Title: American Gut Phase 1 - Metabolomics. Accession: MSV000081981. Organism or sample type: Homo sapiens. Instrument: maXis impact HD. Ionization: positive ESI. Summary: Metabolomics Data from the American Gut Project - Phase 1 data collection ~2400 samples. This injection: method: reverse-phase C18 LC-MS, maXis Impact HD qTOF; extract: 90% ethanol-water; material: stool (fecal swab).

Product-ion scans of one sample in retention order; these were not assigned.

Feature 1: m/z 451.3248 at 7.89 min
Minor, <25%: 83.087 / 89.058 / 95.084 / 97.101 / 133.085 / 136.124 / 171.136 / 177.110 / 183.172 / 227.206 / 267.261 / 311.125 / 312.298
Major, >25%: 311.294

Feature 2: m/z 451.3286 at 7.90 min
Minor, <25%: 83.083 / 84.094 / 87.042 / 89.058 / 90.062 / 109.100 / 111.116 / 134.091 / 177.109 / 267.263 / 309.184
Major, >25%: 133.084 / 311.294 / 312.296

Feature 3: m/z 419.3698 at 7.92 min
Minor, <25%: 97.100 / 99.112 / 113.130 / 133.082 / 195.120 / 196.118 / 238.183 / 263.140
Major, >25%: 89.055 / 107.069 / 136.037 / 177.110 / 267.272 / 419.369

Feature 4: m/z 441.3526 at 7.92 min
Minor, <25%: 85.100 / 89.059 / 123.114 / 137.135 / 267.264 / 268.266 / 311.292 / 313.184 / 421.231 / 438.499 / 439.347 / 439.378 / 439.499
Major, >25%: 441.358

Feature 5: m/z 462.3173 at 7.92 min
Minor, <25%: 97.099 / 109.098 / 113.128 / 126.020 / 133.083 / 177.113 / 267.270 / 284.257 / 303.304 / 311.249 / 312.295
Major, >25%: 89.057 / 283.257 / 311.297

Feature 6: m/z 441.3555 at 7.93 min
Minor, <25%: 85.099 / 89.057 / 95.086 / 120.083 / 123.118 / 227.201 / 267.265 / 315.315 / 438.411 / 438.500 / 439.502 / 439.760
Major, >25%: 311.291 / 441.354

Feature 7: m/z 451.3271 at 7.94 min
Minor, <25%: 85.101 / 90.061 / 133.084 / 141.159 / 168.106 / 171.139 / 267.267 / 312.368 / 356.327 / 372.987 / 449.198
Major, >25%: 89.056 / 311.291 / 312.304

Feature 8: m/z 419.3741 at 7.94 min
Minor, <25%: 81.067
Major, >25%: 89.059 / 133.082 / 136.038 / 151.149 / 177.114 / 195.119 / 225.255 / 277.162 / 311.291 / 313.308 / 332.220 / 346.180 / 393.367

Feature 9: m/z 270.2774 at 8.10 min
Minor, <25%: 85.099 / 95.087 / 97.100 / 126.129 / 148.087 / 254.161
Major, >25%: 270.277

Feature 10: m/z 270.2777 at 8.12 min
Minor, <25%: 84.079 / 186.184 / 252.262 / 268.148
Major, >25%: 270.276

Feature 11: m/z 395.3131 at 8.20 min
Minor, <25%: 135.119 / 149.063 / 149.134 / 161.131 / 181.082 / 213.160 / 227.188 / 331.832 / 334.199 / 379.288 / 393.246 / 393.293
Major, >25%: 395.310

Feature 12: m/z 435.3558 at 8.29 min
Minor, <25%: 116.989 / 164.084 / 183.109 / 195.003 / 214.985 / 219.176 / 237.165 / 249.077 / 267.172 / 307.171 / 419.327 / 433.179 / 433.296
Major, >25%: 98.983

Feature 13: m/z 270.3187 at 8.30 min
Minor, <25%: 101.055 / 113.097 / 213.122
Major, >25%: 270.315

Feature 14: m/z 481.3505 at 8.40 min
Minor, <25%: 87.042 / 138.976 / 216.184 / 230.156 / 238.071 / 291.213 / 318.225 / 432.413 / 463.426 / 464.274
Major, >25%: 481.344

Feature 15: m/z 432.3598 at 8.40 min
Minor, <25%: 107.084 / 123.077 / 135.079 / 137.090 / 149.170 / 164.081 / 180.982 / 194.996 / 198.019 / 199.146 / 228.999
Major, >25%: 98.983 / 191.101 / 432.359

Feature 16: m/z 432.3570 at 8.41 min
Minor, <25%: 135.115 / 152.077 / 163.077 / 164.069 / 167.069 / 173.098 / 189.087 / 192.108 / 203.106 / 229.011 / 414.350
Major, >25%: 98.983 / 191.105 / 432.361

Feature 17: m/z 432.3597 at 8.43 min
Minor, <25%: 82.077 / 151.076 / 167.072 / 193.082 / 197.010 / 210.991 / 221.117 / 249.148 / 308.836 / 414.356 / 430.363
Major, >25%: 98.983 / 191.106 / 432.354

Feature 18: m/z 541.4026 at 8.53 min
Minor, <25%: 117.089 / 127.073 / 137.111 / 199.134 / 256.960 / 261.182 / 282.281 / 283.260 / 300.306 / 312.300 / 484.372 / 538.541 / 539.538
Major, >25%: 541.409

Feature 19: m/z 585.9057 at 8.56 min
Minor, <25%: 117.090 / 145.122 / 175.134 / 177.117 / 227.166 / 228.204 / 311.290 / 428.375 / 538.399 / 558.024 / 573.638 / 582.520 / 585.901
Major, >25%: 227.199

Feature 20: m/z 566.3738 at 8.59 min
Minor, <25%: 117.093 / 183.181 / 227.166 / 228.203 / 233.173 / 282.281 / 283.263 / 310.286 / 310.314 / 311.294 / 563.900 / 564.404
Major, >25%: 227.198 / 566.377

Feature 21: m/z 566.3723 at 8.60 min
Minor, <25%: 89.059 / 117.089 / 183.174 / 199.130 / 199.172 / 228.201 / 282.281 / 283.260 / 299.302 / 310.305 / 313.268 / 563.375
Major, >25%: 227.200 / 566.373

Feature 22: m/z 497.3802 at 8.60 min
Minor, <25%: 81.069 / 85.100 / 89.059 / 155.002 / 167.190 / 168.083 / 171.136 / 267.183 / 433.356 / 450.355 / 490.988 / 494.566 / 495.565
Major, >25%: 497.380

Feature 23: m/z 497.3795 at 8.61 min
Minor, <25%: 87.045 / 95.082 / 119.087 / 137.008 / 242.248 / 360.370 / 435.377 / 452.352 / 454.330 / 477.820 / 494.355 / 494.571 / 495.571
Major, >25%: 497.383

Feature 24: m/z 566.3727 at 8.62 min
Minor, <25%: 117.054 / 228.201 / 271.232 / 283.282 / 284.267 / 311.313 / 327.333 / 563.906 / 564.395 / 564.436
Major, >25%: 227.200 / 282.279 / 310.312 / 566.370

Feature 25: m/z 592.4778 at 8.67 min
Minor, <25%: 87.044 / 115.110 / 117.091 / 171.135 / 175.132 / 228.205 / 233.173 / 311.298 / 588.884 / 589.422
Major, >25%: 199.168 / 200.172 / 227.199 / 592.479

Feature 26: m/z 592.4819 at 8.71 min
Minor, <25%: 99.083 / 173.149 / 175.135 / 200.171 / 256.235 / 310.307 / 311.289 / 327.338 / 589.437
Major, >25%: 171.137 / 199.170 / 227.199 / 255.230 / 592.477

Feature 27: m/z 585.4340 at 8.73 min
Minor, <25%: 91.051 / 101.057 / 105.073 / 115.109 / 117.051 / 131.069 / 165.131 / 227.085 / 233.166 / 419.860 / 558.013 / 583.504
Major, >25%: 583.418 / 585.436

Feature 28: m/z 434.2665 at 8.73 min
Minor, <25%: 116.992 / 161.050 / 165.127 / 167.069 / 188.054 / 212.991 / 229.003 / 267.161 / 321.332 / 372.269 / 416.263 / 417.266 / 434.273
Major, >25%: 98.983

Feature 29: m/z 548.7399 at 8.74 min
Minor, <25%: 99.081 / 171.133 / 172.139 / 204.151 / 226.803 / 255.230 / 295.319 / 545.363 / 546.389
Major, >25%: 117.090 / 175.132 / 199.166 / 227.201 / 311.296

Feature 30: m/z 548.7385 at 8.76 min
Minor, <25%: 118.093 / 158.956 / 176.127 / 228.202 / 233.174 / 292.219
Major, >25%: 146.114 / 171.134 / 175.130 / 199.165 / 227.202 / 255.221 / 291.221 / 367.274

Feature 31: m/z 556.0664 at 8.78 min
Minor, <25%: 81.031 / 117.090 / 139.075 / 175.132 / 215.141 / 227.201 / 233.176 / 244.160 / 361.252 / 429.301 / 445.732 / 554.360
Major, >25%: 553.408 / 554.412

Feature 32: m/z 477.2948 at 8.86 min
Minor, <25%: 177.114 / 177.164 / 251.043 / 253.044 / 257.135 / 309.117 / 310.106 / 421.222 / 435.362 / 436.360 / 474.326 / 474.373
Major, >25%: 98.983 / 267.170

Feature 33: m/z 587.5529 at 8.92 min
Minor, <25%: 87.045 / 101.057 / 103.035 / 131.084 / 186.118 / 197.108 / 227.194 / 255.238 / 512.484 / 558.044 / 585.414 / 585.459 / 586.051
Major, >25%: 587.553

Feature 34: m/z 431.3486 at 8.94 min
Minor, <25%: 81.069 / 116.997 / 151.075 / 165.092 / 167.072 / 168.076 / 177.080 / 245.147 / 315.263 / 414.361 / 429.279 / 429.398 / 431.345
Major, >25%: 98.983

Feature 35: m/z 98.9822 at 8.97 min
Minor, <25%: 80.976
Major, >25%: 98.983

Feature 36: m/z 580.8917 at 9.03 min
Minor, <25%: 247.168 / 282.310 / 284.924 / 324.286
Major, >25%: 117.087 / 175.132 / 215.147 / 227.199 / 233.172 / 247.831 / 255.230 / 282.278 / 578.414 / 580.890

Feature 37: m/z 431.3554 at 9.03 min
Minor, <25%: 85.098 / 139.076 / 151.070 / 167.070 / 191.133 / 207.100 / 221.112 / 267.170 / 375.909 / 413.349 / 429.276 / 429.334 / 429.374
Major, >25%: 98.983

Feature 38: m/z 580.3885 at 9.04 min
Minor, <25%: 95.083 / 98.057 / 157.118 / 186.124 / 199.177 / 227.195 / 233.180 / 282.275 / 324.289 / 389.257 / 577.372 / 577.536
Major, >25%: 117.089 / 580.389

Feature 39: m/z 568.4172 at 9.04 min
Minor, <25%: 117.089 / 281.294 / 284.284 / 299.306 / 300.307 / 309.327 / 312.316 / 327.334
Major, >25%: 282.278 / 283.281 / 310.310 / 311.312 / 565.568 / 566.570

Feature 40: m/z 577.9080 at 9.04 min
Major, >25%: 81.031 / 81.068 / 108.085 / 117.092 / 175.130 / 186.124 / 215.144 / 233.167 / 244.162 / 255.234 / 283.262 / 296.256 / 575.417 / 577.911

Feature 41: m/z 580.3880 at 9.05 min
Minor, <25%: 81.029 / 115.073 / 121.093 / 175.128 / 215.141 / 227.201 / 247.810 / 282.276 / 310.314 / 313.199 / 324.287 / 472.408
Major, >25%: 255.227 / 580.389

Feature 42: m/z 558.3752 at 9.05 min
Minor, <25%: 125.073 / 173.084 / 220.194 / 228.199 / 265.255 / 357.252 / 555.431 / 555.465 / 555.899
Major, >25%: 124.087 / 227.197 / 255.231 / 504.345 / 558.381

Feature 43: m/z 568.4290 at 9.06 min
Minor, <25%: 117.089 / 281.293 / 283.282 / 284.283 / 299.305 / 309.325 / 312.319 / 327.337 / 328.338
Major, >25%: 282.279 / 310.309 / 311.311 / 565.568 / 566.569

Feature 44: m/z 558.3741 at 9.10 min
Minor, <25%: 115.074 / 141.170 / 203.126 / 227.197 / 255.232 / 299.079 / 312.286 / 323.199 / 397.448 / 538.397 / 556.372 / 556.413 / 556.505
Major, >25%: 558.372

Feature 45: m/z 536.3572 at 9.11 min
Minor, <25%: 95.087 / 98.983 / 102.129 / 169.122 / 175.117 / 198.908 / 227.200 / 283.284 / 299.056 / 299.309 / 483.689 / 534.558 / 536.365
Major, >25%: 282.279

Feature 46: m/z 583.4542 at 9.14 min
Minor, <25%: 109.103 / 117.091 / 175.135 / 227.125 / 233.177 / 255.232 / 301.178 / 319.363 / 580.380 / 580.541 / 580.576 / 581.496
Major, >25%: 581.443 / 583.454

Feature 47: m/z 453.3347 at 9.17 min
Minor, <25%: 98.982 / 132.862 / 136.075 / 167.176 / 188.039 / 205.044 / 206.052 / 255.147 / 267.169 / 404.315 / 407.307 / 423.372
Major, >25%: 187.035 / 453.331

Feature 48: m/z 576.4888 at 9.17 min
Minor, <25%: 81.031 / 160.112 / 169.141 / 183.136 / 199.166 / 228.202 / 255.231 / 367.350 / 573.358 / 573.435 / 574.364 / 574.544 / 576.483
Major, >25%: 227.199

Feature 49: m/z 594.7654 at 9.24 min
Minor, <25%: 77.063 / 99.077 / 215.145 / 309.322 / 592.432
Major, >25%: 87.043 / 117.092 / 175.131 / 186.132 / 233.174 / 236.239 / 244.170 / 291.217 / 310.311

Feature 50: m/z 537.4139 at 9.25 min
Minor, <25%: 87.041 / 101.069 / 112.054 / 117.089 / 291.220 / 298.234 / 299.057 / 473.429 / 534.554 / 535.491
Major, >25%: 281.292 / 282.276 / 283.279 / 537.411

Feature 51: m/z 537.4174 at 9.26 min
Minor, <25%: 87.043 / 172.125 / 203.130 / 209.029 / 255.232 / 265.246 / 281.295 / 283.258 / 283.281 / 285.005 / 299.308 / 489.826 / 534.550
Major, >25%: 282.276

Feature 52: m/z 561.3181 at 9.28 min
Minor, <25%: 124.080 / 140.042 / 255.154 / 293.170 / 336.246 / 353.260 / 511.271 / 515.319 / 516.324 / 559.326 / 559.513
Major, >25%: 282.279 / 310.311 / 559.383

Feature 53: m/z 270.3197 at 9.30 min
Major, >25%: 85.099 / 168.173

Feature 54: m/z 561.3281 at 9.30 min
Minor, <25%: 117.094 / 124.085 / 133.081 / 145.084 / 159.119 / 309.330 / 313.208 / 327.334 / 391.976 / 559.523
Major, >25%: 282.275 / 310.311 / 559.380 / 561.336

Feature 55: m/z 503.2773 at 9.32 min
Minor, <25%: 117.092 / 121.105 / 175.128 / 263.235 / 283.273 / 311.287 / 338.167 / 343.174 / 444.506 / 500.323 / 501.338 / 501.391 / 501.500
Major, >25%: 503.284

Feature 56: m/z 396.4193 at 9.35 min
Minor, <25%: 119.083 / 200.077 / 200.171 / 200.200 / 217.118 / 228.229 / 242.283 / 281.047 / 317.976 / 377.327 / 378.323 / 379.323 / 394.205
Major, >25%: 396.423

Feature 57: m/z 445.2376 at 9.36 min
Minor, <25%: 89.058 / 111.075 / 122.014 / 143.087 / 176.107 / 266.078 / 266.992 / 341.192 / 399.241 / 427.354 / 435.119
Major, >25%: 443.295 / 443.332 / 445.241

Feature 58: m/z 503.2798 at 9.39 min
Minor, <25%: 156.067 / 159.089 / 168.075 / 210.122 / 332.089 / 400.234 / 443.838 / 457.269 / 465.332 / 487.276 / 501.307 / 501.349 / 501.398
Major, >25%: 503.282

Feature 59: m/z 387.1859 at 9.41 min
Minor, <25%: 151.005 / 341.352 / 342.189 / 349.302
Major, >25%: 83.049 / 109.063 / 147.117 / 149.015 / 317.154 / 339.342 / 341.189 / 385.267 / 385.348

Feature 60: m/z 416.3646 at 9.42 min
Minor, <25%: 97.101 / 119.083 / 135.080 / 150.064 / 152.077 / 164.081 / 177.089 / 177.126 / 191.106 / 191.186 / 198.103 / 261.197
Major, >25%: 151.075 / 416.367

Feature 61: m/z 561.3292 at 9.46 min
Minor, <25%: 99.079 / 124.038 / 124.089 / 264.267 / 281.292 / 515.307 / 515.350 / 515.517 / 545.520 / 559.520
Major, >25%: 282.279 / 310.314 / 559.382 / 561.321

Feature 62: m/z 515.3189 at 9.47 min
Major, >25%: 84.043 / 133.083 / 189.089 / 197.076 / 200.133 / 217.964 / 221.118 / 257.267 / 420.326 / 457.383 / 469.322 / 495.503 / 512.489 / 513.337

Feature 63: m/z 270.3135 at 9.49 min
Minor, <25%: 203.185 / 220.172
Major, >25%: 270.311

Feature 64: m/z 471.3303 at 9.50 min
Minor, <25%: 98.986 / 155.020 / 160.088 / 251.049 / 455.361 / 468.246 / 468.338 / 469.252 / 469.318 / 469.361 / 469.465
Major, >25%: 471.333

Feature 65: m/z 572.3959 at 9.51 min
Minor, <25%: 227.194 / 255.238 / 284.267 / 361.189 / 489.378 / 519.319 / 555.022 / 569.312 / 569.448 / 569.571 / 570.317 / 570.424 / 570.523
Major, >25%: 572.394

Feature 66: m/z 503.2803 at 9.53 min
Minor, <25%: 133.100 / 165.092 / 168.077 / 179.112 / 183.061 / 256.260 / 356.314 / 399.235 / 457.243 / 484.401 / 501.345 / 501.382 / 501.518
Major, >25%: 503.281

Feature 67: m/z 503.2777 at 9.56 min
Minor, <25%: 156.976 / 178.112 / 196.113 / 242.051 / 315.323 / 357.145 / 400.238 / 411.273 / 415.417 / 425.291 / 457.281 / 501.332 / 501.373
Major, >25%: 503.283

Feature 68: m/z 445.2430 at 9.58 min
Minor, <25%: 219.229 / 307.296 / 315.268 / 360.028 / 376.986 / 399.225 / 400.251 / 443.253 / 443.337
Major, >25%: 443.297 / 445.239

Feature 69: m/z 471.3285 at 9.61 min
Minor, <25%: 133.088 / 175.151 / 182.083 / 197.135 / 237.078 / 249.066 / 263.240 / 269.063 / 312.773 / 376.195 / 468.718 / 469.348
Major, >25%: 471.327

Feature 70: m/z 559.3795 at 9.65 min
Minor, <25%: 87.041 / 98.982 / 112.050 / 122.982 / 125.088 / 185.134 / 199.174 / 443.268 / 471.241 / 555.423 / 556.531 / 556.920
Major, >25%: 124.085 / 559.384

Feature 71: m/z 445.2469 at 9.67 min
Minor, <25%: 137.093 / 207.176 / 377.224 / 399.239 / 443.329
Major, >25%: 445.241

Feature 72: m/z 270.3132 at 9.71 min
Minor, <25%: 98.985 / 111.115 / 253.126
Major, >25%: 270.315

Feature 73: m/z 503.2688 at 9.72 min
Major, >25%: 107.085 / 431.341 / 457.276 / 458.274 / 459.102 / 477.822 / 485.363 / 500.097 / 500.363 / 501.316 / 501.379

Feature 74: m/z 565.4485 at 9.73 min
Minor, <25%: 158.960 / 281.293 / 299.310 / 342.986 / 562.414 / 563.257 / 563.312
Major, >25%: 99.078 / 282.278 / 283.277 / 310.311 / 311.314 / 562.327 / 563.364

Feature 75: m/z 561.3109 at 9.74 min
Minor, <25%: 87.040 / 175.127 / 282.280 / 308.289 / 310.308 / 323.230 / 368.332 / 458.258 / 516.333 / 558.552 / 559.330 / 559.432 / 559.525
Major, >25%: 559.381

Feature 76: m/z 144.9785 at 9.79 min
Minor, <25%: 103.951 / 123.963
Major, >25%: 121.964 / 131.960 / 144.980

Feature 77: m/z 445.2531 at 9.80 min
Minor, <25%: 85.098 / 121.104 / 227.082 / 228.754 / 244.097 / 303.069 / 313.876 / 399.235 / 442.970 / 443.211 / 443.305
Major, >25%: 445.247

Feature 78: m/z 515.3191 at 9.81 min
Major, >25%: 75.974 / 84.042 / 98.985 / 217.042 / 256.259 / 435.343 / 443.362 / 475.279 / 512.515 / 513.386

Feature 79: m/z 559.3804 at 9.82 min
Minor, <25%: 124.087 / 125.084 / 145.085 / 185.119 / 203.128 / 221.138 / 284.300 / 457.282 / 515.304 / 516.336 / 533.759 / 557.347 / 557.444
Major, >25%: 559.377

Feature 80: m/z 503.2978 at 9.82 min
Major, >25%: 297.278 / 311.294 / 457.274 / 461.035 / 501.278 / 501.335 / 501.378

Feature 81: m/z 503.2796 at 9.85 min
Minor, <25%: 87.043 / 123.089 / 171.078 / 211.130 / 211.152 / 266.281 / 344.179 / 360.357 / 399.231 / 457.219 / 500.355 / 500.405 / 501.331
Major, >25%: 503.283

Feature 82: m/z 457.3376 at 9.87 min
Major, >25%: 152.079 / 171.133 / 187.028 / 188.038 / 190.907 / 284.254 / 296.984 / 304.084 / 311.294 / 455.429

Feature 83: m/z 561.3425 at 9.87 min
Minor, <25%: 98.983 / 124.086 / 171.134 / 199.062 / 282.281 / 295.288 / 309.162 / 359.140 / 374.135 / 431.357 / 474.253 / 515.321 / 559.503
Major, >25%: 559.378

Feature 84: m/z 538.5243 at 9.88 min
Minor, <25%: 250.936 / 252.267 / 256.262 / 265.271 / 266.283 / 282.279 / 283.282 / 312.305 / 502.496 / 503.502 / 521.512 / 522.513
Major, >25%: 264.267 / 520.511

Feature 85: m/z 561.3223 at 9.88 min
Minor, <25%: 123.114 / 124.084 / 137.134 / 279.226 / 282.254 / 285.131 / 293.168 / 327.327 / 458.295 / 513.352 / 515.320 / 559.518
Major, >25%: 559.382 / 561.324

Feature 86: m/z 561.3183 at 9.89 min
Minor, <25%: 292.151 / 310.304 / 311.280 / 385.272 / 443.204 / 457.277 / 471.341 / 513.338 / 516.323 / 558.396 / 559.333 / 559.530
Major, >25%: 559.381 / 561.325

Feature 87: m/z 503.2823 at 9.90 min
Minor, <25%: 171.097 / 283.159 / 319.143 / 371.226 / 399.249 / 400.223 / 411.267 / 457.277 / 460.190 / 475.279 / 501.279 / 501.417
Major, >25%: 503.281

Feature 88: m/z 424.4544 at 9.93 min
Minor, <25%: 84.043 / 107.088 / 133.082 / 136.073 / 137.128 / 193.090 / 207.100 / 255.153 / 261.224 / 363.178 / 396.842 / 418.334
Major, >25%: 200.200 / 424.450

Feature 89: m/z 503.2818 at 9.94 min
Minor, <25%: 239.105 / 245.134 / 302.297 / 303.272 / 314.199 / 353.226 / 411.283 / 437.215 / 445.326 / 446.302 / 457.288 / 501.342 / 501.366
Major, >25%: 503.279

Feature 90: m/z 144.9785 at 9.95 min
Minor, <25%: 131.963 / 133.960 / 144.980
Major, >25%: 121.965

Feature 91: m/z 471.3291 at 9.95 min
Minor, <25%: 133.092 / 259.126 / 367.260 / 455.319 / 468.527 / 469.396
Major, >25%: 471.331
